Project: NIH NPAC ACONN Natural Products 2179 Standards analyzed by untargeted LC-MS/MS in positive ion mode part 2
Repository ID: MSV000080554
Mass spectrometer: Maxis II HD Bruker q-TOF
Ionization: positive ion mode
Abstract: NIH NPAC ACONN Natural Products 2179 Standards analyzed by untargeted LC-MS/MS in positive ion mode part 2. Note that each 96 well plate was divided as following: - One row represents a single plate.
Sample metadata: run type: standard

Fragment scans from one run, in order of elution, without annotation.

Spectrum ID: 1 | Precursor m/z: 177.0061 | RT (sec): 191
mass/charge,INTENSITY
76.997,9
77.989,5
86.004,19
86.995,14
87.991,6
91.053,5
95.009,100
96.006,39
97.004,15
97.998,4
104.014,58
105.013,23
106.012,4
107.994,4
108.997,7
116.006,27
117.004,23
118.001,6
125.012,13
126.009,15
146.008,11
147.004,9

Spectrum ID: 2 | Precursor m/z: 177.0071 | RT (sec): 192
mass/charge,INTENSITY
76.998,5
77.990,4
78.989,4
86.002,28
86.996,11
87.997,6
95.009,100
96.006,33
97.004,9
104.014,46
105.013,16
107.003,4
107.999,3
108.995,6
116.005,25
117.005,14
118.000,11
125.010,13
126.009,5
147.005,12

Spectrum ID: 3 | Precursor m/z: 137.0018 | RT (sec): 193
mass/charge,INTENSITY
70.999,4
77.988,31
79.020,4
80.000,3
82.089,3
86.004,26
86.992,81
87.998,5
92.075,3
95.008,100
95.123,4
95.998,65
97.008,11
99.010,4
100.915,3
104.014,80
107.002,3
116.006,19
117.010,4
120.965,4
124.986,6
125.011,18

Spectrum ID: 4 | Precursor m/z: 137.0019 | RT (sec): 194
mass/charge,INTENSITY
77.987,23
86.002,17
86.992,74
87.997,8
95.009,100
95.998,55
97.000,7
104.015,45
116.006,9
116.997,4
125.010,5

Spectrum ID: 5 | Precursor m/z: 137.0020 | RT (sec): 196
mass/charge,INTENSITY
76.999,5
77.987,20
78.042,4
86.005,17
86.120,4
86.992,94
87.996,10
95.009,100
95.112,3
95.963,4
95.998,62
97.003,4
104.015,56
105.010,4
107.002,4
108.008,6
116.007,25
117.000,9
118.948,7
125.012,9

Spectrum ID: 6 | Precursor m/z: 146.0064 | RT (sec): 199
mass/charge,INTENSITY
70.958,12
72.935,16
76.982,15
77.968,21
77.988,14
86.002,45
86.893,11
88.968,10
90.949,100
95.008,70
95.041,8
95.999,40
100.936,9
104.009,8
105.062,27
106.924,16
108.961,22
110.974,9
116.005,55
116.913,13
118.000,11
118.948,9
120.967,22
122.964,7
134.919,48

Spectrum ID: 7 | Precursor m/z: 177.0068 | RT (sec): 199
mass/charge,INTENSITY
76.997,6
86.004,30
86.026,4
86.994,18
87.999,4
89.996,4
91.052,5
95.009,100
96.007,28
97.004,19
102.951,3
104.015,64
105.013,20
108.995,7
116.006,28
117.005,22
117.999,13
125.012,11
126.009,10
146.008,13
147.006,13

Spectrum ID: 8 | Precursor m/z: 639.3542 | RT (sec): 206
mass/charge,INTENSITY
79.020,41
107.085,27
119.084,51
121.102,42
125.097,23
133.109,36
135.114,23
145.101,40
157.102,34
159.119,34
171.118,42
173.131,31
175.114,29
199.148,23
219.133,28
225.164,21
245.154,23
351.245,19
373.239,100
374.246,30
399.255,40
419.312,20
429.271,25
465.303,52
483.319,79
484.316,39
543.335,69
544.344,23

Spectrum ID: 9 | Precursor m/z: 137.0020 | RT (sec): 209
mass/charge,INTENSITY
74.011,5
76.998,14
77.035,8
77.984,12
78.994,8
86.004,35
86.992,43
87.068,5
90.934,5
95.008,81
95.999,100
97.001,16
102.952,11
104.015,82
116.006,23
118.948,5
120.961,5
120.980,6
125.009,6

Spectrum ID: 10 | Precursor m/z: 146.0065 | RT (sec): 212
mass/charge,INTENSITY
70.955,19
77.988,28
83.949,29
85.996,55
86.993,84
90.949,21
91.947,13
93.953,7
95.011,100
96.007,46
104.014,20
105.014,15
108.006,17
108.962,34
115.056,25
116.007,40
131.086,12
134.918,34
135.921,16
136.915,9
138.944,22

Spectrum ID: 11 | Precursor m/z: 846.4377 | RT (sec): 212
mass/charge,INTENSITY
107.085,11
111.044,4
119.086,100
120.090,6
129.055,6
135.080,63
136.084,5
147.066,4
281.139,13
415.212,67
416.216,17
432.236,4

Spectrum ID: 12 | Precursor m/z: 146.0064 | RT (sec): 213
mass/charge,INTENSITY
70.957,20
72.936,23
77.987,23
86.003,18
88.969,16
89.973,36
90.859,18
95.008,100
95.998,38
102.951,12
104.017,73
105.013,45
116.007,13
117.073,18
118.943,21
129.067,11
